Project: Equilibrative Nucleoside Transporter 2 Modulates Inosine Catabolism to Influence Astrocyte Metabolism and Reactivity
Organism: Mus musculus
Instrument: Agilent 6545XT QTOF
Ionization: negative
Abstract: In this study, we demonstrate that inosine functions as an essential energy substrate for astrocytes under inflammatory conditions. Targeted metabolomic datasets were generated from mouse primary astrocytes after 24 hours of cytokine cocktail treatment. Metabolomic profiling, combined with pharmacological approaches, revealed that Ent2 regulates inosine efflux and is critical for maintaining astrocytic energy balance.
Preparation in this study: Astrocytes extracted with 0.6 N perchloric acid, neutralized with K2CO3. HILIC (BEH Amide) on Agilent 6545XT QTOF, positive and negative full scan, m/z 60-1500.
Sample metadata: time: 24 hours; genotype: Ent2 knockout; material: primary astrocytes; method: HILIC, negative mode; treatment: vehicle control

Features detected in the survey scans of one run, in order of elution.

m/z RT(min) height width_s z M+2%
67.0 5.69 3.3e2 7 - -
610.1 5.75 3.1e2 2 - -
155.0 5.84 3.3e2 12 - -
165.0 5.86 3.5e2 6 - -
158.9 5.90 3.4e2 5 - -
201.0 5.91 3.5e2 6 - -
134.0 5.92 3.2e2 5 - -
265.1 5.98 2.6e2 5 - -
88.0 5.99 3.5e2 5 - -
173.0 6.05 3.2e2 7 - -
141.0 6.07 3.0e2 7 - -
176.9 6.10 3.2e2 5 - -
520.9 6.19 3.0e2 3 - -
192.0 6.23 3.2e2 4 - -
435.1 6.23 2.8e2 3 - -
435.1 6.34 3.1e2 3 - -
174.0 6.44 3.5e2 5 - -
435.1 6.49 3.7e2 4 - -
157.0 6.52 2.5e2 6 - -
80.9 6.62 3.1e2 20 - -
216.1 6.70 3.7e2 4 - -
265.1 6.76 3.4e2 5 - -
167.0 6.90 3.0e2 5 - -
234.0 7.04 3.5e2 3 - -
157.0 7.23 2.7e2 3 - -
80.9 7.29 3.1e2 9 - -
292.9 7.54 3.4e2 7 - -
167.0 7.58 3.7e2 11 - -
234.0 7.68 3.6e2 8 - -
221.0 7.69 2.7e2 3 - -
167.0 7.83 3.3e2 9 - -
221.0 7.89 2.6e2 7 - -
167.0 7.99 3.3e2 4 - -
116.9 8.02 3.2e2 7 - -
120.0 8.15 2.3e2 3 - -
258.9 8.17 3.0e2 6 - -
417.1 8.23 2.4e2 6 - -
221.0 8.30 3.1e2 7 - -
80.9 8.39 2.7e2 2 - -
116.9 8.43 3.6e2 28 - -
416.1 8.47 2.8e2 8 - -
80.9 8.49 3.1e2 2 - -
477.7 8.50 3.3e2 3 - -
120.0 8.56 2.7e2 17 - -
120.0 8.58 3.2e2 3 - -
66.0 8.61 2.9e2 5 - -
417.1 8.63 3.7e2 32 - -
116.9 8.65 2.8e2 5 - -
483.7 8.69 3.7e2 17 - -
436.1 8.70 3.3e2 8 - -
336.9 8.71 3.0e2 14 - -
234.9 8.72 3.3e2 4 - -
80.9 8.78 3.1e2 6 - -
137.9 8.84 3.6e2 4 - -
234.9 8.86 2.8e2 8 - -
417.1 8.87 2.9e2 4 - -
83.0 8.92 3.4e2 4 - -
684.3 8.97 3.3e2 10 - -
221.0 8.97 2.8e2 9 - -
477.7 8.97 2.6e2 4 - -
80.9 9.01 2.9e2 14 - -
116.9 9.02 2.8e2 6 - -
234.9 9.05 3.7e2 53 - -
483.4 9.05 3.2e2 4 - -
66.0 9.07 3.4e2 15 - -
221.0 9.08 3.3e2 8 - -
483.7 9.09 2.9e2 6 - -
198.0 9.09 2.9e2 4 - -
120.0 9.15 3.1e2 9 - -
477.7 9.21 3.2e2 10 - -
116.9 9.22 2.8e2 6 - -
199.0 9.22 2.6e2 3 - -
221.0 9.27 3.0e2 8 - -
116.9 9.40 3.3e2 3 - -
221.0 9.42 2.6e2 4 - -
260.1 9.43 2.9e2 4 - -
80.9 9.44 3.2e2 4 - -
467.0 9.46 2.7e2 5 - -
489.4 9.48 3.4e2 7 - -
120.0 9.51 3.7e2 14 - -
372.1 9.52 2.8e2 5 - -
120.0 9.56 3.5e2 6 - -
272.1 9.56 3.3e2 5 - -
233.0 9.57 3.1e2 25 - -
80.9 9.62 3.5e2 14 - -
467.0 9.62 3.4e2 4 - -
396.9 9.62 3.0e2 4 - -
469.1 9.63 3.0e2 4 - -
484.1 9.67 3.6e2 13 - -
66.0 9.67 3.0e2 2 - -
466.9 9.68 3.2e2 3 - -
120.0 9.72 3.6e2 8 - -
208.0 9.74 3.1e2 6 - -
469.1 9.76 3.6e2 9 - -
85.0 9.78 3.7e2 35 - -
281.5 9.79 2.7e2 6 - -
372.1 9.80 3.1e2 13 - -
120.0 9.83 3.7e2 7 - -
344.0 9.84 3.3e2 26 - -
396.9 9.87 3.3e2 12 - -
199.0 9.88 3.7e2 12 - -
301.0 9.93 3.6e2 11 - -
208.0 9.93 2.8e2 8 - -
347.1 9.96 2.2e2 3 - -
489.7 9.97 2.8e2 6 - -
221.0 9.98 2.5e2 5 - -
372.1 10.00 3.4e2 8 - -
456.0 10.01 3.2e2 6 - -
198.0 10.01 2.8e2 3 - -
344.0 10.04 3.2e2 11 - -
234.9 10.05 3.7e2 77 - -
80.9 10.07 2.9e2 4 - -
347.1 10.10 2.7e2 5 - -
116.9 10.11 3.3e2 8 - -
544.4 10.13 2.7e2 6 - -
608.1 10.14 3.1e2 10 - -
396.9 10.15 3.7e2 23 - -
489.7 10.16 3.4e2 8 - -
199.0 10.16 3.1e2 7 - -
237.6 10.16 3.1e2 11 - -
372.1 10.19 3.1e2 18 - -
467.0 10.21 3.3e2 8 - -
478.1 10.21 3.0e2 4 - -
544.4 10.26 3.3e2 4 - -
221.0 10.28 2.6e2 8 - -
199.0 10.30 2.9e2 13 - -
80.9 10.31 3.1e2 9 - -
617.1 10.31 3.1e2 4 - -
347.1 10.31 2.6e2 3 - -
451.7 10.32 3.5e2 3 - -
489.1 10.37 3.1e2 5 - -
62.0 10.39 3.3e2 7 - -
462.6 10.46 2.8e2 7 - -
344.0 10.49 3.2e2 8 - -
468.7 10.49 3.0e2 2 - -
301.0 10.49 2.8e2 5 - -
281.1 10.51 2.6e2 5 - -
544.8 10.53 3.5e2 5 - -
463.4 10.53 3.0e2 2 - -
608.1 10.54 3.1e2 6 - -
489.7 10.55 3.6e2 18 - -
85.0 10.55 3.1e2 5 - -
396.9 10.56 3.4e2 16 - -
272.1 10.56 3.1e2 12 - -
347.1 10.62 3.3e2 6 - -
456.1 10.63 3.1e2 6 - -
282.7 10.63 2.5e2 4 - -
137.9 10.64 2.6e2 4 - -
373.1 10.66 2.6e2 4 - -
544.8 10.66 2.9e2 6 - -
62.0 10.67 3.5e2 6 - -
272.1 10.69 3.1e2 12 - -
237.6 10.71 2.7e2 6 - -
344.0 10.72 3.1e2 12 - -
467.4 10.73 3.1e2 4 - -
281.1 10.74 3.4e2 7 - -
489.1 10.76 3.0e2 10 - -
111.0 10.77 3.4e2 24 - -
301.0 10.77 2.7e2 3 - -
456.0 10.78 3.3e2 10 - -
85.0 10.80 3.6e2 13 - -
467.4 10.80 2.7e2 5 - -
281.5 10.82 3.0e2 5 - -
608.1 10.86 2.9e2 8 - -
281.1 10.89 3.4e2 6 - -
463.4 10.89 3.0e2 9 - -
455.8 10.94 2.7e2 3 - -
237.6 10.95 2.4e2 2 - -
97.0 10.97 3.4e2 11 - -
301.0 10.98 2.6e2 2 - -
451.7 10.99 3.0e2 5 - -
477.4 11.01 2.9e2 4 - -
80.9 11.03 3.0e2 6 - -
372.1 11.04 3.5e2 33 - -
344.0 11.04 3.5e2 22 - -
484.4 11.06 3.1e2 7 - -
426.6 11.08 2.8e2 4 - -
301.0 11.08 2.6e2 5 - -
199.0 11.10 3.1e2 10 - -
83.0 11.14 2.8e2 6 - -
373.1 11.15 3.0e2 5 - -
381.7 11.16 2.8e2 4 - -
434.1 11.18 2.9e2 3 - -
477.4 11.18 2.7e2 3 - -
490.1 11.19 3.0e2 5 - -
80.9 11.20 2.8e2 5 - -
550.8 11.20 3.2e2 6 - -
623.1 11.23 3.2e2 16 - -
455.8 11.25 3.6e2 9 - -
484.4 11.26 3.2e2 3 - -
395.1 11.26 2.7e2 5 - -
234.9 11.27 3.3e2 14 - -
474.8 11.28 3.6e2 6 - -
85.0 11.28 3.3e2 10 - -
445.0 11.28 3.2e2 13 - -
62.0 11.28 2.7e2 3 - -
474.9 11.30 3.0e2 7 - -
199.0 11.30 2.9e2 13 - -
475.0 11.32 2.8e2 11 - -
478.4 11.35 3.3e2 4 - -
338.9 11.37 3.3e2 10 - -
396.1 11.38 2.5e2 4 - -
451.9 11.39 3.6e2 9 - -
471.4 11.39 3.4e2 19 - -
463.4 11.39 3.2e2 18 - -
352.9 11.39 2.6e2 5 - -
460.5 11.40 2.8e2 3 - -
312.0 11.43 3.1e2 5 - -
391.1 11.44 3.4e2 3 - -
474.8 11.44 3.3e2 18 - -
516.6 11.45 2.8e2 6 - -
622.8 11.45 3.4e2 7 - -
451.5 11.46 3.3e2 4 - -
361.1 11.46 2.9e2 5 - -
434.1 11.47 3.6e2 12 - -
608.6 11.47 2.8e2 7 - -
512.6 11.48 2.9e2 4 - -
475.0 11.49 2.9e2 4 - -
333.9 11.50 3.6e2 3 - -
80.9 11.50 3.3e2 37 - -
411.1 11.50 3.1e2 12 - -
352.8 11.50 2.8e2 4 - -
454.4 11.52 2.5e2 4 - -
471.2 11.54 3.3e2 8 - -
440.9 11.55 3.3e2 4 - -
391.1 11.56 3.6e2 19 - -
525.6 11.56 2.4e2 6 - -
516.6 11.57 3.6e2 5 - -
419.1 11.57 3.3e2 7 - -
345.0 11.59 3.4e2 5 - -
434.1 11.60 3.5e2 16 - -
395.1 11.60 2.9e2 3 - -
454.1 11.60 2.6e2 3 - -
416.6 11.60 2.3e2 6 - -
517.1 11.60 3.3e2 3 - -
396.8 11.60 2.9e2 4 - -
334.1 11.61 2.4e2 6 - -
156.9 11.64 3.4e2 3 - -
475.1 11.65 3.6e2 14 - -
353.1 11.66 3.2e2 4 - -
617.6 11.66 3.1e2 6 - -
62.0 11.66 2.7e2 4 - -
495.1 11.66 2.5e2 3 - -
87.0 11.67 3.2e2 2 - -
396.4 11.68 3.2e2 6 - -
423.1 11.68 3.0e2 5 - -
617.4 11.69 3.5e2 45 - -
304.0 11.69 2.7e2 3 - -
460.5 11.70 3.4e2 5 - -
467.5 11.70 3.3e2 4 - -
512.6 11.71 3.6e2 15 - -
616.7 11.71 2.6e2 4 - -
333.9 11.72 3.1e2 5 - -
272.5 11.73 2.7e2 3 - -
156.9 11.74 2.7e2 4 - -
471.5 11.75 3.6e2 6 - -
352.4 11.75 2.5e2 2 - -
622.8 11.77 3.7e2 29 - -
345.0 11.77 2.4e2 4 - -
550.8 11.80 3.5e2 5 - -
381.7 11.80 3.5e2 9 - -
460.1 11.80 3.6e2 4 - -
79.0 11.82 2.8e2 2 - -
471.6 11.83 3.3e2 3 - -
445.1 11.83 3.0e2 8 - -
452.1 11.84 3.6e2 3 - -
62.0 11.85 2.7e2 3 - -
347.1 11.86 3.6e2 13 - -
475.1 11.87 3.0e2 3 - -
471.1 11.89 3.3e2 3 - -
456.3 11.89 3.2e2 3 - -
255.2 11.91 3.4e2 3 - -
550.1 11.92 2.9e2 6 - -
471.8 11.92 2.7e2 4 - -
62.0 11.93 3.0e2 4 - -
434.1 11.93 2.4e2 4 - -
471.4 11.94 3.3e2 13 - -
194.9 11.96 2.4e2 6 - -
451.9 12.02 3.2e2 8 - -
255.2 12.05 2.8e2 4 - -
62.0 12.05 3.4e2 4 - -
80.9 12.05 3.3e2 9 - -
623.1 12.08 3.4e2 6 - -
344.0 12.13 3.7e2 7 - -
451.9 12.13 3.3e2 12 - -
622.8 12.17 2.5e2 3 - -
73.0 12.19 2.6e2 7 - -
62.0 12.22 3.2e2 4 - -
469.4 12.24 3.0e2 5 - -
468.7 12.25 2.6e2 3 - -
544.8 12.26 3.0e2 9 - -
272.1 12.27 3.1e2 5 - -
489.1 12.28 2.9e2 3 - -
489.1 12.42 2.9e2 5 - -
478.4 12.43 3.5e2 13 - -
483.1 12.44 2.7e2 3 - -
208.0 12.45 3.0e2 5 - -
544.8 12.48 2.7e2 4 - -
99.0 12.53 2.8e2 13 - -
477.4 12.54 3.6e2 11 - -
462.6 12.58 3.5e2 4 - -
78.0 12.59 3.4e2 5 - -
78.9 12.63 3.5e2 8 - -
489.4 12.64 2.6e2 5 - -
469.1 12.65 3.2e2 10 - -
69.0 12.73 3.1e2 3 - -
283.3 12.73 3.1e2 19 - -
259.6 12.80 3.1e2 4 - -
257.9 12.83 2.8e2 9 - -
157.0 12.86 2.4e2 4 - -
78.9 12.89 3.4e2 27 - -
69.0 13.07 3.0e2 4 - -
283.3 13.13 3.4e2 20 - -
69.0 13.29 2.8e2 5 - -
283.3 13.40 3.7e2 12 - -
483.7 13.45 2.9e2 6 - -
83.0 13.47 3.2e2 7 - -
78.9 13.52 3.2e2 16 - -
69.0 13.56 3.4e2 18 - -
283.3 13.56 2.7e2 6 - -
217.0 13.58 3.2e2 11 - -
417.1 13.58 2.7e2 2 - -
157.0 13.63 3.2e2 18 - -
416.1 13.68 2.9e2 5 - -
83.0 13.72 3.2e2 11 - -
189.0 13.73 3.1e2 18 - -
80.9 13.82 2.9e2 5 - -
69.0 13.84 3.6e2 5 - -
69.0 13.91 3.4e2 4 - -
136.9 13.97 3.1e2 12 - -
157.0 14.00 3.2e2 7 - -
283.3 14.13 3.1e2 18 - -
69.0 14.16 3.7e2 11 - -
121.0 14.20 2.9e2 5 - -
80.9 14.32 2.3e2 3 - -
283.3 14.42 2.9e2 7 - -
121.0 14.53 3.2e2 4 - -
283.3 14.59 3.2e2 11 - -
121.0 14.69 3.0e2 10 - -
113.0 14.72 2.7e2 8 - -
283.3 14.84 3.0e2 6 - -
69.0 14.96 3.3e2 12 - -
121.0 15.07 2.8e2 8 - -
283.3 15.16 3.4e2 10 - -
234.0 15.23 3.6e2 5 - -
173.0 15.32 3.7e2 16 - -
234.0 15.32 3.1e2 3 - -
283.3 15.36 2.8e2 11 - -
78.9 15.41 2.6e2 3 - -
175.0 15.52 2.6e2 3 - -
69.0 15.53 3.6e2 19 - -
73.0 15.61 3.5e2 2 - -
73.0 15.69 2.9e2 5 - -
117.0 15.75 2.9e2 3 - -
173.0 15.76 3.4e2 10 - -
